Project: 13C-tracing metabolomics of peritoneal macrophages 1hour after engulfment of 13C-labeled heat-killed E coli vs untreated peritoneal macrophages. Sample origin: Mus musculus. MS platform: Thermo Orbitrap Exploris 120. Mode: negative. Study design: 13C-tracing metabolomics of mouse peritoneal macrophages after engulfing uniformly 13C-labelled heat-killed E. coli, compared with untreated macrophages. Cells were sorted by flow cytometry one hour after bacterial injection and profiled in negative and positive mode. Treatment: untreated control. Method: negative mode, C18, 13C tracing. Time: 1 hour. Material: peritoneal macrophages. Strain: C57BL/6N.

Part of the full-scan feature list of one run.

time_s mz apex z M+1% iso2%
37 124.007 3.0e7 1 2 5
37 237.091 2.3e7 1 8 4
37 362.106 4.2e6 1 10 9
37 335.069 1.4e6 1 10 -
37 215.033 2.4e6 1 7 28
37 179.056 1.8e6 1 6 -
38 273.098 1.1e7 - - -
38 171.103 7.8e6 1 10 -
38 259.119 6.2e6 1 12 -
38 215.092 4.9e6 1 10 -
38 226.996 4.5e6 - - -
38 257.103 4.4e6 - - -
38 187.098 3.7e6 - - -
38 103.040 3.3e6 - - -
38 273.134 3.2e6 - - -
38 168.989 3.2e6 - - -
38 243.124 2.7e6 - - -
38 241.108 2.7e6 - - -
38 229.108 2.6e6 - - -
38 271.119 2.6e6 - - -
38 287.114 2.5e6 - - -
38 245.103 2.3e6 - - -
38 215.129 2.3e6 - - -
38 227.093 2.3e6 - - -
38 203.092 2.3e6 - - -
38 130.087 1.9e6 - - -
38 185.082 1.8e6 - - -
38 255.087 1.8e6 - - -
38 331.140 1.7e6 - - -
38 201.113 1.7e6 - - -
38 199.098 1.6e6 - - -
38 289.129 1.6e6 - - -
38 285.134 1.6e6 - - -
38 212.979 1.6e6 - - -
38 229.145 1.6e6 - - -
38 275.114 1.5e6 - - -
38 228.993 1.5e6 - - -
38 313.129 1.5e6 - - -
38 299.150 1.5e6 - - -
38 257.139 1.4e6 - - -
38 87.009 1.4e6 - - -
38 255.124 1.4e6 - - -
38 329.161 1.3e6 - - -
38 213.113 1.3e6 - - -
38 213.077 1.3e6 - - -
38 231.087 1.3e6 - - -
38 343.140 1.3e6 - - -
38 243.087 1.3e6 - - -
38 157.087 1.1e6 - - -
38 285.098 1.1e6 - - -
38 217.108 1.1e6 - - -
38 283.119 1.1e6 - - -
38 371.171 1.0e6 - - -
38 141.017 2.2e7 - - -
38 241.012 1.9e6 - - -
39 160.936 3.1e6 - - -
39 173.009 1.4e6 - - -
39 208.986 1.4e6 - - -
39 116.929 1.1e6 - - -
39 141.017 6.8e7 1 4 -
39 100.934 1.4e6 - - -
39 215.033 1.1e6 - - -
40 127.001 9.3e6 - - -
40 99.006 1.0e7 - - -
40 331.000 1.4e6 1 9 -
40 223.020 7.0e6 1 7 -
40 113.022 3.6e6 1 4 -
40 291.008 1.7e6 1 9 -
40 598.955 1.4e6 1 19 -
40 373.011 1.3e6 - - -
40 141.017 7.7e7 1 4 1
40 305.023 1.1e7 1 10 2
40 181.009 9.3e6 1 5 1
40 387.026 6.3e6 1 10 2
40 263.013 5.8e6 1 7 2
40 427.019 3.9e6 1 11 3
40 574.994 2.4e6 1 16 -
40 469.029 2.4e6 1 13 -
40 516.952 1.5e6 1 16 -
40 614.986 1.4e6 - - -
40 303.005 1.2e6 - - -
41 345.016 7.8e6 1 9 2
41 328.984 5.0e6 1 8 -
41 410.987 4.8e6 1 10 -
41 492.991 3.3e6 1 14 -
41 450.980 2.8e6 1 11 -
41 532.983 2.4e6 1 16 -
41 509.022 1.6e6 1 16 -
41 368.977 3.1e6 1 9 -
41 99.006 1.0e7 1 2 -
42 246.981 7.5e6 1 6 2
42 156.991 1.4e6 - - -
42 474.941 1.1e6 - - -
42 344.958 1.1e6 1 7 12
42 99.006 1.1e7 - - -
42 286.974 3.6e6 1 6 2
42 145.963 3.6e6 - - -
42 434.949 1.5e6 1 11 -
42 262.955 1.3e6 - - -
42 162.960 1.1e6 - - -
43 392.938 1.3e6 1 10 -
43 204.971 5.1e6 1 4 1
43 270.942 2.0e6 1 5 -
43 162.960 1.6e6 - - -
43 228.932 1.2e6 - - -
43 220.945 1.1e6 - - -
43 142.020 1.8e6 - - -
43 352.945 1.7e6 - - -
43 310.935 1.6e6 - - -
44 142.020 1.8e6 - - -
44 232.966 1.0e6 1 5 -
44 145.963 3.6e6 - - -
45 116.929 1.6e6 - - -
45 194.906 1.2e6 - - -
46 141.017 2.9e6 - - -
46 96.970 1.1e6 - - -
47 99.006 1.1e6 - - -
47 194.906 1.3e6 - - -
49 145.963 3.1e6 - - -
51 116.929 2.0e6 - - -
53 145.963 3.0e6 - - -
53 202.079 1.7e6 - - -
53 141.017 1.4e6 - - -
54 116.929 2.0e6 - - -
55 141.017 1.3e6 - - -
55 235.974 1.2e6 1 1 -
55 145.963 3.0e6 - - -
55 217.003 1.8e6 - - -
56 116.929 2.0e6 - - -
57 145.963 3.0e6 - - -
57 202.079 1.7e6 - - -
57 235.974 1.2e6 - - -
58 141.017 1.2e6 - - -
60 145.963 3.0e6 - - -
61 116.929 2.0e6 - - -
62 141.017 1.1e6 - - -
63 145.963 3.0e6 - - -
63 235.974 2.2e6 - - -
63 202.079 1.8e6 - - -
63 116.929 2.2e6 - - -
63 236.971 1.1e6 - - -
64 174.992 1.8e6 1 4 1
64 217.003 5.2e6 1 7 1
64 235.974 4.3e6 1 1 2
64 234.976 4.2e6 1 5 39
64 141.017 1.1e6 - - -
65 202.079 1.9e6 - - -
65 141.017 1.2e6 - - -
66 141.017 1.3e6 - - -
66 236.971 1.1e6 - - -
67 145.963 3.1e6 - - -
67 141.017 1.4e6 - - -
68 141.017 1.5e6 - - -
69 116.929 1.7e6 - - -
70 141.017 1.5e6 - - -
70 145.963 3.1e6 - - -
70 202.079 1.8e6 - - -
71 116.929 1.7e6 - - -
74 141.017 1.5e6 - - -
76 145.963 3.0e6 - - -
77 217.003 1.1e6 - - -
79 116.929 1.7e6 - - -
81 141.017 1.5e6 - - -
82 145.963 3.0e6 - - -
83 202.079 1.8e6 - - -
86 202.079 1.7e6 - - -
86 141.017 1.5e6 - - -
87 145.963 3.0e6 - - -
87 141.017 1.5e6 - - -
88 116.929 1.6e6 - - -
89 145.963 3.0e6 - - -
90 145.963 3.0e6 - - -
90 116.929 1.7e6 - - -
90 141.017 1.5e6 - - -
92 116.929 1.6e6 - - -
92 141.017 1.5e6 - - -
92 145.963 3.0e6 - - -
94 145.963 2.9e6 - - -
97 145.963 3.1e6 - - -
97 141.017 1.8e6 - - -
98 202.079 1.8e6 - - -
99 141.017 2.0e6 - - -
100 116.929 1.4e6 - - -
100 234.976 1.9e6 - - -
100 187.098 1.4e6 1 10 -
101 145.963 3.1e6 - - -
101 141.017 2.0e6 - - -
101 217.003 1.2e6 - - -
102 145.963 3.2e6 - - -
102 273.098 3.1e6 1 11 -
102 141.017 2.0e6 - - -
102 103.040 1.3e6 1 4 -
103 259.119 1.7e6 1 14 -
104 171.103 6.4e6 1 9 -
104 207.012 1.2e6 - - -
104 168.989 3.6e6 - - -
104 212.979 1.8e6 - - -
105 333.092 1.3e6 - - -
105 221.082 4.7e6 1 12 -
105 173.118 1.7e6 1 10 -
